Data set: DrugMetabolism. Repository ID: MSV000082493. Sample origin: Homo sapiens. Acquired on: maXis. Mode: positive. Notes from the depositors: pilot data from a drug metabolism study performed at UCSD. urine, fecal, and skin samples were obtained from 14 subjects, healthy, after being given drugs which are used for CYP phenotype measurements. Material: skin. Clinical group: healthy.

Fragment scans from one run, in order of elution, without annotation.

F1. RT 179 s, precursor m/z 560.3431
87.0407:12 89.0573:34 126.0403:9 129.0561:10 131.0649:22 133.0827:73 146.0925:15 149.0532:11 175.0952:10 177.1106:50 199.1269:17 221.1355:30 236.1803:11 243.1474:19 265.1700:11 291.2001:15 293.1399:13 303.1064:9 305.1394:11 326.1076:9 335.1846:10 337.1055:100 338.1118:21 349.0765:10 349.1208:12 349.1653:11 349.2012:12 351.1803:40 351.2128:28 353.2227:13 367.1357:10 383.1410:10 387.1517:11 472.2135:10 482.1685:10 557.2900:11

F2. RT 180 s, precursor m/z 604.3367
87.0415:1 89.0554:5 102.0633:2 133.0830:9 144.0757:2 146.0893:2 154.0885:1 175.0971:2 177.1102:9 181.0423:2 188.0977:4 199.1224:3 210.1169:2 219.1263:1 221.1376:4 233.0824:1 254.1477:1 261.1046:3 291.1655:1 309.1869:2 320.1805:1 335.1786:3 337.1073:3 353.2087:2 365.1358:2 479.7902:1 489.7931:2 586.0799:1 593.3376:4 593.8494:3 594.3494:2 601.2718:2 601.3216:5 601.8621:7 602.3402:5 604.3341:100

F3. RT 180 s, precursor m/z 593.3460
89.0542:63 133.0839:100 141.0841:13 144.0757:27 166.0900:17 177.1120:42 188.1003:30 210.1152:48 221.1365:33 232.1292:31 249.1499:13 254.1430:50 271.1678:15 276.1482:13 279.1538:11 281.1707:11 283.1651:13 293.1453:11 307.1683:12 326.1033:11 335.1832:12 337.1035:57 349.1644:12 351.1794:11 351.2124:21 371.1163:10 373.1784:15 380.2186:11 387.1197:12 421.1503:12 435.2293:11 590.3165:19 590.8089:17 591.2651:19 591.3082:12 593.3413:27

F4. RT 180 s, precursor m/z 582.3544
89.0553:100 102.0617:23 111.0706:19 124.0351:20 124.0786:28 133.0814:81 155.0986:33 164.0967:14 177.1098:43 178.1164:17 188.1070:14 190.1144:13 199.1215:17 219.1166:19 221.1354:48 233.0738:14 241.1532:14 250.0705:27 254.1407:15 267.1575:15 268.0807:64 269.0850:16 283.1671:14 311.1443:15 324.1371:15 337.1113:43 337.2027:13 351.1816:17 355.1259:14 355.1546:20 371.1664:19 563.3634:17 571.3230:15 579.3156:26 579.3504:20 580.3029:17

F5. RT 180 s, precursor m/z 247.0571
105.0246:16 126.0897:11 143.1031:14 145.0065:15 151.0492:12 155.1114:21 156.0580:12 175.0842:15 191.1108:14 201.1232:12 203.1022:12 205.0798:8 228.0793:17 235.1057:16 236.1167:18 238.1037:17 245.1180:11 247.0587:100

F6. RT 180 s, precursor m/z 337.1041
83.0064:1 105.0523:1 127.0765:1 135.0926:1 150.9903:1 153.0863:1 163.0713:1 165.1201:1 167.1053:1 179.0632:1 181.0729:1 181.1458:1 202.0895:1 211.1648:1 213.0897:1 216.0891:2 239.0794:1 243.1438:1 247.1301:1 250.0899:1 267.1628:1 270.0961:1 281.0838:1 283.0267:1 287.0417:1 293.0910:1 308.3680:1 314.0652:1 315.1559:1 317.1721:1 327.1402:1 335.0586:1 335.1162:1 335.1826:30 335.3643:1 337.1041:100

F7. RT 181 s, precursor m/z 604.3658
80.0486:16 87.0373:10 89.0549:100 102.0626:14 121.0262:10 124.0783:21 133.0822:84 155.0973:25 157.0812:10 166.0851:14 177.1108:50 178.1153:9 189.1271:9 191.0729:11 221.1388:15 243.1481:15 263.0843:9 265.1652:11 277.1074:55 278.0971:11 283.1713:25 287.1785:11 289.1388:21 323.1866:9 337.1068:22 349.1965:14 351.2102:19 364.2164:11 365.1360:27 392.1533:9 395.1941:9 435.1702:8 483.2798:8 601.3202:10 601.8709:15 602.3605:9

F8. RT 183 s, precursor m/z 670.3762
83.0377:2 89.0588:4 122.0618:2 133.0808:9 153.0903:3 163.0739:3 165.0880:3 177.0907:3 177.1101:11 181.0410:5 203.1130:3 211.1261:2 221.1380:3 265.1603:3 320.1797:3 325.1328:3 331.1772:4 333.1789:2 335.2240:3 337.1067:4 343.1013:3 353.1967:3 357.1496:3 383.2561:3 406.9968:3 414.2213:3 445.2822:3 460.2260:3 502.4823:3 520.6385:3 619.2847:3 655.3738:4 667.3639:5 667.8899:7 668.3893:7 670.3760:100

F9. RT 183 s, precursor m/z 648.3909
81.0294:5 89.0546:26 117.0653:5 123.0762:5 131.0844:6 133.0830:24 143.0793:6 165.0966:4 167.0681:6 177.1122:14 178.1113:5 181.0486:10 199.1205:5 206.1302:5 209.0790:5 221.1359:5 242.1592:4 265.1660:4 277.1497:5 290.1936:4 317.1041:6 335.1851:8 337.1049:100 337.1942:4 338.1053:12 347.1746:5 351.1956:6 356.1162:4 365.1270:5 435.2656:6 558.3207:5 563.9869:4 637.8683:5 645.3347:7 646.2434:6 646.3433:4

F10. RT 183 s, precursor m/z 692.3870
79.0473:2 89.0555:5 91.0499:3 133.0883:4 144.0735:3 166.0872:4 169.0802:3 185.1274:3 195.0974:3 199.1284:3 221.1174:5 243.1582:4 245.1470:3 289.1822:2 291.1568:3 298.1671:3 347.1451:3 347.1927:3 348.1140:4 349.1143:3 351.1837:2 351.2146:8 353.1989:2 363.2169:4 369.1680:2 377.1586:3 377.1877:2 383.2034:3 448.1810:2 485.1500:3 505.5777:3 643.7540:3 649.3746:3 689.9020:10 690.4039:4 692.3879:100

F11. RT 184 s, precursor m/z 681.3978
83.0441:19 89.0545:14 115.0509:11 131.0847:14 135.1142:14 175.1007:12 177.1036:14 180.1195:10 187.1022:12 205.0850:12 209.1599:9 210.1194:18 219.1465:11 221.1371:10 238.1546:9 239.1383:11 254.1392:14 295.1045:14 295.1529:10 337.1072:64 339.1200:12 365.1318:100 365.1686:12 367.2129:27 369.2017:12 371.1631:9 377.2352:11 381.1910:9 440.6863:11 446.3112:11 479.2728:11 529.8051:10 577.6854:14 626.2010:11 678.3535:14 678.9124:11

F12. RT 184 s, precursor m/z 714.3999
80.0509:4 81.0266:9 101.0529:4 125.0557:4 131.0807:5 147.0789:4 177.0910:6 178.1038:5 179.0993:6 205.1226:4 221.1153:4 227.1364:4 233.0899:4 289.1879:4 301.1677:5 315.2032:4 349.1756:4 401.2432:4 415.2466:4 431.1490:6 486.9456:4 496.2525:4 505.2914:4 533.9897:4 539.7815:4 552.3381:4 583.1195:5 591.5120:4 591.7878:4 605.4620:4 626.8862:4 658.8951:4 667.9304:5 711.9067:10 712.4184:5 714.3969:100

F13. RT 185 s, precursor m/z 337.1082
109.0571:1 119.0825:1 123.1025:1 125.0553:1 137.0567:1 149.0242:1 151.0676:1 159.1144:1 161.0924:1 176.1024:1 179.1070:2 183.0396:1 189.0901:1 191.1451:1 209.0722:1 209.0888:1 231.0919:1 236.1172:1 247.1393:1 254.1531:1 259.1416:1 272.0964:1 277.0896:1 289.1462:1 291.1236:1 297.1577:1 298.1472:1 300.1702:1 313.0584:1 317.1287:1 319.1118:1 319.1604:2 334.0704:1 335.1800:9 335.2154:2 337.1040:100

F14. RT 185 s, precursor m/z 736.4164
75.0447:4 93.0674:5 133.0828:6 151.0713:4 155.0915:5 161.0930:5 177.1100:7 203.1184:6 217.1179:4 220.1381:5 230.1397:6 235.1424:5 245.1480:4 253.1438:5 263.1579:4 276.1331:4 321.6846:5 334.0874:5 340.7330:4 348.1017:5 365.1928:5 408.2368:4 411.2585:5 434.1743:5 505.1641:6 536.8742:5 561.4366:4 584.3377:4 601.3750:6 643.2824:6 654.9930:4 688.0732:4 733.3978:6 733.9298:7 734.4307:10 736.4125:100

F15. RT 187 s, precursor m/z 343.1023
84.0458:7 99.0390:9 105.0285:16 111.0754:5 113.0924:5 115.0524:7 117.0663:6 119.0787:7 137.0617:6 140.0379:7 149.1225:5 153.0873:7 163.0722:66 164.0782:8 165.0816:8 179.1021:5 180.9234:5 181.0458:100 189.1337:5 193.1209:5 201.1686:7 210.1223:5 215.0220:7 233.1526:5 238.0565:7 260.0900:5 265.1049:7 267.1072:5 285.0672:5 292.1063:5 301.0564:5 307.1871:7 313.1117:6 323.2358:6 341.2656:9 343.0997:8

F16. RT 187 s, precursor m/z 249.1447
85.0710:4 105.0660:3 107.0426:3 107.0635:4 107.0812:3 109.0562:4 153.0892:4 154.0683:2 155.1004:3 158.9962:2 165.1172:3 167.0667:3 167.0972:3 169.1319:3 170.0576:5 172.0397:2 173.0665:4 201.0633:4 205.0526:3 214.1355:4 215.0184:6 226.9489:3 227.1236:4 231.0993:3 236.0467:3 236.0718:3 236.1189:5 244.0345:3 246.1183:3 249.1448:100

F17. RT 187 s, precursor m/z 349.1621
97.0625:3 99.0415:5 107.0462:5 114.0566:3 115.0802:3 124.1169:4 125.0567:6 129.0472:4 145.0593:5 149.0618:9 151.1039:3 153.0831:6 163.0692:3 167.1046:3 173.0583:4 173.0921:3 183.0964:3 189.0577:5 193.0995:3 199.0928:4 215.1412:4 219.1407:4 224.1234:4 234.1193:4 235.0941:5 239.1025:3 243.1130:3 243.1368:3 273.1905:4 276.2007:4 288.1363:3 291.1626:5 301.2989:3 305.1715:4 347.1779:8 349.1634:100

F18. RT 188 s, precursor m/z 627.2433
83.0461:11 133.0833:13 151.0358:21 152.0426:10 202.1030:6 211.1293:9 218.0995:6 240.1010:6 245.1436:7 277.1819:7 282.0647:6 283.0849:9 285.1690:7 288.9622:6 289.0733:7 313.0893:26 315.1570:9 336.7049:7 371.3620:8 381.2242:8 404.2068:6 405.1243:7 415.1440:9 423.2546:8 493.6872:6 529.1924:6 542.0072:9 586.7977:7 595.3986:6 623.0311:19 623.3365:6 624.0379:100 624.3628:7 624.8377:10 625.0410:17 625.3318:13

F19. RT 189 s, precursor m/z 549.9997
89.0534:16 124.0770:6 133.0832:22 147.1144:4 155.0966:4 177.1107:11 188.0996:3 197.1084:3 199.1265:5 221.1198:7 232.1024:3 233.0760:12 233.1121:4 234.0868:4 249.0960:4 264.1654:3 265.1519:9 267.0865:7 269.0534:3 321.1283:5 321.1659:3 323.1857:4 325.1624:4 337.1038:100 338.1083:31 339.1079:5 339.1744:3 342.1428:3 349.2135:3 389.1407:3 427.0638:5 433.2412:3 439.2457:3 440.2006:4 547.2459:4 547.2982:4

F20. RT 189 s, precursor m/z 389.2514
93.0735:2 124.0845:2 136.9979:2 167.0675:3 181.0493:2 191.1213:2 209.0472:2 229.1105:2 231.0536:2 233.0830:4 245.1542:2 250.1824:2 266.1415:2 280.0840:2 280.9897:2 287.0729:3 287.1100:2 289.1060:4 291.1500:2 293.0656:2 296.1436:2 317.2172:2 317.8876:4 320.0568:2 327.2018:2 333.1646:2 341.0988:2 346.2585:2 348.1662:3 369.1246:2 370.1023:2 371.2450:2 377.6718:2 387.1934:2 387.2375:2 389.2520:100

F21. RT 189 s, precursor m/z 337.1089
81.0641:1 105.0310:1 140.0400:1 147.1154:1 149.0537:1 149.1132:1 154.0149:1 164.1188:1 165.0770:1 169.0211:1 169.0591:1 170.0088:1 174.0637:1 177.0538:1 178.0836:1 179.1128:1 181.0817:1 184.9874:1 187.0870:1 189.0739:1 200.0862:1 205.0141:1 210.1302:1 223.1255:1 243.1017:1 249.1206:1 251.1264:1 255.0838:1 255.1270:1 265.1439:2 285.2247:1 306.1673:1 311.1049:1 334.6737:1 335.1820:16 337.1045:100

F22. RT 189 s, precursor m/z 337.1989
81.0619:1 95.0392:1 106.0391:2 123.0362:1 125.0895:1 129.0877:1 177.0482:1 179.0647:1 185.0943:1 189.0893:1 191.1096:1 191.1427:1 198.1024:1 203.0222:1 208.1293:1 213.0106:1 222.9558:1 243.0958:1 254.0417:1 261.0393:1 261.0800:2 271.1792:1 277.1714:2 282.9237:1 284.6876:2 291.1455:1 299.0896:1 302.1459:1 302.1941:1 303.1308:1 319.1913:1 329.0548:1 335.1458:4 335.1788:19 337.1986:100

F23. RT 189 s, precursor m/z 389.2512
95.0815:2 114.9451:2 115.0536:2 125.0945:2 177.0100:1 204.0133:2 206.0890:2 206.1303:1 216.0719:1 220.0027:2 223.1122:2 225.0495:1 231.0390:2 235.0955:3 248.0821:2 249.0413:2 249.1051:2 251.0718:1 253.1602:2 263.0763:2 272.1532:2 278.1823:2 281.0879:2 282.0789:2 293.1433:2 298.1618:2 306.0896:2 319.0993:2 329.0677:2 333.1570:3 337.1060:4 355.1186:2 355.1436:2 363.1143:2 387.1546:3 389.2509:100

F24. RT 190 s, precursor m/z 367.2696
93.0642:7 95.0521:5 117.0847:7 123.0363:5 123.0877:7 135.0978:4 137.0915:4 147.1152:7 149.0502:6 149.1216:4 151.0340:10 165.0928:4 175.1380:4 181.0758:4 193.1424:4 203.1162:5 225.1119:18 225.1516:4 227.1365:4 243.1037:7 244.1088:4 249.1084:10 249.1404:6 253.1323:5 255.1230:7 267.1616:7 307.1117:4 314.1936:4 320.0985:5 331.1523:4 347.1766:4 349.2073:4 352.1580:5 365.1370:100 365.1939:71 367.2729:10

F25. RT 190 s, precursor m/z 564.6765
81.0314:8 89.0579:15 124.0758:8 133.0851:35 155.0961:12 177.1104:28 212.1400:9 221.1410:13 227.1407:9 243.1503:15 249.1025:12 249.1447:21 250.1474:14 251.1264:9 265.1372:8 299.0761:9 303.1054:8 312.0908:9 333.1652:10 337.1056:100 337.1958:28 338.1050:23 341.2044:9 342.0659:9 360.1214:13 365.6915:10 381.1389:11 401.1484:10 415.1704:12 425.2179:9 435.2277:12 458.9200:11 482.7886:9 536.2629:9 543.3182:12 561.3432:9

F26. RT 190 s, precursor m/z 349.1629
97.0981:1 109.0928:1 123.0763:1 133.0813:1 149.1285:1 165.0849:1 173.0576:2 175.1109:1 187.0785:1 191.1021:1 202.1120:1 203.0654:1 207.0952:1 211.1300:1 213.1097:1 236.0825:2 239.1359:1 247.1703:1 249.1395:1 250.1132:1 252.1078:1 258.1838:1 261.1099:1 276.2048:1 282.0465:1 289.1466:1 300.6769:1 305.1799:2 317.1403:1 321.1011:1 328.0641:1 333.2993:1 347.1429:2 347.1792:3 347.6529:1 349.1620:100

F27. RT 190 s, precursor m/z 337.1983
93.0608:1 95.0483:1 121.0952:1 127.9817:1 145.0965:1 149.0570:1 179.1856:1 182.0848:1 192.0732:2 199.1520:1 201.0801:1 208.0695:1 217.0744:1 224.1374:1 233.1097:1 241.1580:1 242.1620:1 247.0160:1 249.1390:1 265.1384:1 265.1766:1 267.0496:1 282.0799:2 291.1360:1 292.2253:1 293.1877:1 295.0508:1 317.1707:1 319.1536:1 320.2259:1 335.1788:6 335.2389:1 335.2719:1 335.6510:2 337.1984:100

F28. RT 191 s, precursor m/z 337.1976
81.0594:2 95.0760:2 107.0833:1 125.0901:2 135.1052:1 143.1021:1 145.0508:2 153.0571:1 153.1275:1 181.1088:2 190.0542:1 195.0206:1 205.1135:2 221.1522:1 225.0992:2 229.1238:2 233.1114:1 233.2004:2 235.0146:1 241.0977:1 243.0217:1 246.1175:2 251.1318:2 253.1461:2 264.0667:1 279.1621:2 285.0947:2 289.1070:2 298.1195:2 301.1858:1 313.0175:1 317.1725:1 321.1821:1 332.1077:2 335.1802:20 337.1984:100

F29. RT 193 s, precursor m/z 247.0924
85.0515:13 113.0535:16 122.9819:11 135.0813:17 150.0425:16 153.1161:14 165.0723:17 171.0763:11 172.0413:15 187.0707:11 189.0860:14 190.1293:22 221.0491:14 221.1105:14 235.0748:22 237.1339:12 247.0961:100

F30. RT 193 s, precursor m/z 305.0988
80.9446:8 105.0687:6 109.1006:6 117.0672:6 119.0790:6 148.9480:9 155.0997:6 160.0787:6 161.0090:6 173.0900:8 181.9127:11 183.0538:6 187.1447:6 194.0631:8 207.0957:7 213.0770:9 214.0985:9 218.1099:15 221.0799:9 229.0732:13 231.0895:8 231.1234:13 236.0629:13 255.1163:6 265.1426:6 267.0337:8 271.0883:6 274.8774:6 275.1583:6 279.0910:8 281.0399:12 283.0244:6 286.2216:6 303.1165:21 303.1518:27 305.0993:100

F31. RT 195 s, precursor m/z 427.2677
107.9357:4 119.0811:4 135.0667:4 137.0880:5 156.1098:4 160.1235:6 169.0484:4 183.0998:4 187.0294:5 189.1295:5 189.1664:4 207.1405:7 215.1035:4 227.1704:5 230.0837:4 250.1505:4 261.0591:4 273.0720:4 275.1393:4 279.1189:4 288.1208:4 309.2079:4 322.1220:4 322.6583:4 334.1673:4 336.2222:5 351.2152:4 357.0942:4 365.1034:5 373.1849:4 385.0788:4 388.0996:4 392.2181:4 409.1143:9 425.2132:27 427.2678:100

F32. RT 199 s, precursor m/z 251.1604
119.0835:3 125.0184:2 147.0532:3 149.0954:2 150.0526:2 152.0664:2 153.9654:2 155.1073:2 163.0068:2 163.0683:5 167.0433:2 179.0610:3 191.1067:3 193.1232:2 203.0795:3 209.0254:2 216.1447:3 221.0674:2 229.0387:3 230.0728:3 231.0516:2 233.0105:2 234.1116:2 235.1470:2 241.9921:2 243.0229:2 244.1197:2 249.1461:4 251.1609:100

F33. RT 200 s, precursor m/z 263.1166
123.0372:2 139.0347:3 203.0982:2 261.1089:100 263.1147:36

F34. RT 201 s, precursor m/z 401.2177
105.0236:9 111.0745:12 117.0671:9 125.0944:13 133.9707:9 149.0591:8 153.0910:8 157.1131:8 167.0989:9 171.1007:31 175.0959:11 185.1154:12 189.1073:13 196.9766:9 209.1173:8 214.0783:10 217.1260:9 217.1498:27 223.0787:16 227.1227:22 245.1391:12 247.0818:11 253.1287:8 259.0215:9 293.2128:14 355.2038:9 356.9654:9 356.9969:10 366.9967:9 369.2310:12 383.2163:14 387.2408:22 392.1564:11 399.1807:10 399.3028:10 401.2202:100

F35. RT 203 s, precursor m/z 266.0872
79.0459:8 81.0265:9 105.0280:100 105.0638:9 106.0325:9 127.1064:25 134.9883:11 135.1071:12 148.9867:9 149.0567:10 150.9814:10 155.1042:30 160.9629:8 163.0729:56 163.1116:9 164.0795:22 164.1114:10 165.0955:15 166.0553:12 167.1052:11 168.9776:9 182.9716:22 189.1258:16 193.0839:9 194.0722:9 200.9784:15 207.0589:9 209.0237:10 233.1004:14 249.1107:12 251.1617:9 251.1984:9 253.0154:67 254.0157:19 263.0744:9 266.0888:13

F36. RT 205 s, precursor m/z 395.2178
85.0349:60 99.0763:6 125.0564:6 137.0942:4 143.0824:5 155.1052:4 163.0712:10 185.1273:35 186.1318:6 199.1039:6 213.0610:5 213.1636:5 221.1493:5 225.1335:6 234.1630:5 235.1266:5 238.0800:6 254.1004:5 258.0998:13 274.1244:7 276.1492:7 276.2284:7 277.1537:6 277.2176:6 293.1402:8 306.0740:6 315.1886:5 359.2170:6 359.2602:7 362.2202:6 377.1918:7 377.2429:9 393.1836:8 393.2231:21 393.2656:5 395.2168:100

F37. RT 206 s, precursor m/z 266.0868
81.0286:5 105.0296:63 106.0314:11 117.0864:11 128.9582:7 136.9652:6 150.9773:7 155.1024:7 163.0731:39 164.0713:10 182.9704:7 193.9739:5 200.9838:12 204.9705:5 207.0267:20 207.1055:5 208.9498:8 212.9779:6 213.9845:8 219.1041:5 221.0083:9 232.0977:5 233.0326:6 233.0859:7 235.0049:5 238.0872:7 239.1258:5 249.0430:6 249.2123:6 251.0079:11 253.0140:100 253.0605:5 254.0166:45 255.0172:5 256.0202:5 266.0844:13

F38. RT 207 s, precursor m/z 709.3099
81.0283:6 83.0492:4 105.0605:4 199.1288:5 212.1261:5 221.1517:5 261.9447:5 291.1625:4 299.1945:5 301.0926:12 306.2026:6 313.1793:7 360.2102:9 365.2220:7 369.1266:6 376.2030:4 385.1670:5 387.2144:4 393.2434:4 409.1978:4 425.6782:4 437.1765:4 452.2810:8 469.1743:8 470.1825:4 471.1908:100 472.1862:22 482.0088:6 503.2342:4 504.1054:5 529.3043:5 550.8495:4 568.3455:5 611.0479:4 703.1513:6 705.4268:5

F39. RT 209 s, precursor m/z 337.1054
121.0630:1 136.0493:1 136.1247:1 158.1027:1 159.1186:1 162.0636:1 165.0892:1 165.1065:1 167.1080:1 177.0876:1 178.1300:1 184.1139:1 197.0466:1 207.1104:1 217.0974:1 225.0765:1 237.1110:1 239.1713:1 249.1832:1 251.0820:1 270.1450:1 273.1416:2 275.2038:1 287.0448:1 289.1549:1 289.2132:1 290.1644:1 292.1247:1 296.0534:1 301.0663:1 301.1424:1 316.9358:1 325.9171:1 335.1754:4 335.2218:6 337.1040:100

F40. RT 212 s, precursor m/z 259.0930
196.0890:1 259.0925:100
